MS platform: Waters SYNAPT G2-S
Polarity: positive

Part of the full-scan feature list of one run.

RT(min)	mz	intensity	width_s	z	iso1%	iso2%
2.11	217.860	2.4e2	48	-	-	-
2.17	415.253	3.2e3	33	-	-	-
2.17	133.086	1.6e3	21	-	-	-
2.17	388.253	5.6e2	25	-	-	-
2.17	241.010	2.5e2	40	-	-	-
2.17	221.139	2.5e2	25	-	-	-
2.17	104.009	1.5e2	33	-	-	-
2.24	225.109	3.4e3	21	1	19	-
2.24	177.112	1.6e3	21	-	-	-
2.24	275.146	1.4e3	21	-	-	-
2.24	476.305	1.3e3	16	-	-	-
2.24	171.100	1.1e3	16	-	-	-
2.24	209.940	5.4e2	28	-	-	-
2.24	214.917	5.2e2	115	-	-	-
2.24	182.961	2.3e2	28	-	-	-
2.24	195.121	2.1e2	61	-	-	-
2.24	199.943	1.6e2	28	-	-	-
2.30	245.135	1.1e3	20	-	-	-
2.30	114.091	7.9e2	31	-	-	-
2.30	267.120	6.0e2	48	-	-	-
2.30	219.930	4.3e2	53	-	-	-
2.30	197.917	3.6e2	84	-	-	-
2.30	136.931	3.1e2	112	-	-	-
2.30	237.934	2.6e2	68	-	-	-
2.30	252.898	2.5e2	112	-	-	-
2.30	194.005	2.4e2	36	-	-	-
2.30	207.062	2.1e2	25	-	-	-
2.30	133.064	1.8e2	56	-	-	-
2.38	223.095	8.4e2	15	-	-	-
2.38	259.114	5.3e2	28	-	-	-
2.38	199.095	3.3e2	23	-	-	-
2.38	143.958	2.2e2	43	-	-	-
2.38	126.960	1.4e2	53	-	-	-
2.38	226.952	1.3e2	33	-	-	-
2.44	432.278	1.5e3	28	-	-	-
2.44	453.208	1.4e3	23	-	-	-
2.44	439.240	1.2e3	28	-	-	-
2.44	416.255	5.6e2	23	-	-	-
2.44	227.102	5.3e2	28	-	-	-
2.44	211.094	3.4e2	48	-	-	-
2.44	228.886	2.9e2	20	-	-	-
2.44	230.887	1.7e2	56	-	-	-
2.44	243.053	1.6e2	28	-	-	-
2.50	227.089	2.9e3	36	1	8	-
2.50	318.163	1.9e3	23	2	33	-
2.50	289.162	1.7e3	20	-	-	-
2.50	187.095	8.2e2	40	-	-	-
2.50	377.214	6.5e2	15	-	-	-
2.50	247.894	5.6e2	23	-	-	-
2.50	347.167	3.7e2	25	-	-	-
2.50	195.099	3.5e2	36	-	-	-
2.50	216.932	3.1e2	36	-	-	-
2.50	303.141	3.1e2	28	-	-	-
2.50	197.919	3.0e2	32	-	-	-
2.50	308.868	2.8e2	68	-	-	-
2.50	124.087	2.8e2	97	-	-	-
2.50	178.123	2.1e2	104	-	-	-
2.50	151.075	1.9e2	48	-	-	-
2.50	167.993	1.7e2	56	-	-	-
2.50	207.987	1.6e2	36	-	-	-
2.50	329.843	1.3e2	36	-	-	-
2.58	476.305	2.3e3	15	-	-	-
2.58	188.074	2.1e3	16	-	-	-
2.58	613.337	2.0e3	20	1	21	-
2.58	285.131	1.6e3	28	1	17	-
2.58	123.081	1.3e3	16	-	-	-
2.58	225.043	1.1e3	25	-	-	-
2.58	251.124	8.0e2	16	-	-	-
2.58	780.790	7.4e2	16	-	-	-
2.58	227.128	4.3e2	25	-	-	-
2.58	317.984	4.1e2	20	-	-	-
2.58	169.085	4.0e2	23	-	-	-
2.58	175.034	3.4e2	16	-	-	-
2.58	196.017	3.0e2	23	-	-	-
2.58	451.250	2.6e2	33	-	-	-
2.63	149.907	7.9e2	240	-	-	-
2.63	363.198	5.9e2	28	-	-	-
2.63	188.939	5.5e2	41	-	-	-
2.63	279.095	5.4e2	20	-	-	-
2.63	755.108	4.7e2	20	-	-	-
2.63	421.238	3.8e2	25	-	-	-
2.63	145.105	3.1e2	44	-	-	-
2.63	234.865	2.8e2	43	-	-	-
2.63	168.922	2.8e2	28	-	-	-
2.63	149.927	2.2e2	92	-	-	-
2.63	216.938	1.7e2	20	-	-	-
2.71	340.177	9.7e2	25	2	26	-
2.71	333.187	7.7e2	43	-	-	-
2.71	259.150	5.8e2	36	-	-	-
2.71	210.111	4.7e2	35	-	-	-
2.71	237.940	3.4e2	69	-	-	-
2.71	213.888	3.1e2	68	-	-	-
2.71	818.612	2.7e2	41	-	-	-
2.71	119.957	2.0e2	28	-	-	-
2.71	248.906	1.7e2	53	-	-	-
2.77	269.911	1.2e3	76	-	-	-
2.77	272.033	8.8e2	28	-	-	-
2.77	784.588	3.6e2	28	-	-	-
2.77	273.130	3.6e2	31	-	-	-
2.77	207.099	3.6e2	64	-	-	-
